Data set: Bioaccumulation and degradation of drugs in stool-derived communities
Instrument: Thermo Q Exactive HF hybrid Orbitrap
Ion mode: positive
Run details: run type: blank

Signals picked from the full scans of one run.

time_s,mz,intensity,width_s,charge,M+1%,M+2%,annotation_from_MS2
23,235.169,7.1e5,4,-,-,-,
23,400.306,7.1e5,2,-,-,-,
23,219.138,7.0e5,4,-,-,-,
23,430.353,6.9e5,2,-,-,-,
23,425.254,6.9e5,3,-,-,-,
23,472.291,6.9e5,2,-,-,-,
23,460.255,6.7e5,4,-,-,-,
23,159.117,6.5e5,4,-,-,-,
23,486.379,6.4e5,2,-,-,-,
23,321.243,6.0e5,2,-,-,-,
23,470.384,5.9e5,2,-,-,-,
23,322.186,1.3e7,3,1,16,-,C14H28NO7+
23,211.133,6.1e6,4,1,14,-,
23,213.112,5.0e6,3,-,-,-,
23,171.102,4.8e6,4,-,-,-,
23,239.128,4.5e6,3,-,-,-,
23,290.196,4.5e6,3,-,-,-,
23,271.190,4.3e6,2,-,-,-,
23,125.096,4.3e6,4,-,-,-,
23,288.217,4.2e6,3,-,-,-,
23,304.212,3.7e6,3,-,-,-,
23,273.170,3.6e6,3,-,-,-,
23,434.239,3.5e6,4,1,22,-,
23,230.139,3.2e6,2,-,-,-,
23,388.233,2.1e6,4,-,-,-,
23,155.070,2.0e6,4,-,-,-,
23,151.112,1.9e6,4,-,-,-,
23,492.281,1.9e6,4,-,-,-,
23,163.075,1.9e6,2,-,-,-,
23,169.122,1.7e6,4,-,-,-,
23,494.296,1.7e6,3,-,-,-,
23,141.127,1.7e6,3,-,-,-,
23,276.217,1.6e6,2,-,-,-,
23,418.280,1.4e6,4,-,-,-,
23,550.323,9.3e5,4,-,-,-,
23,386.217,8.4e5,2,-,-,-,
23,353.269,8.3e5,2,-,-,-,
23,488.286,7.5e5,2,-,-,-,
23,329.232,7.4e5,4,-,-,-,
23,341.269,6.4e5,2,-,-,-,
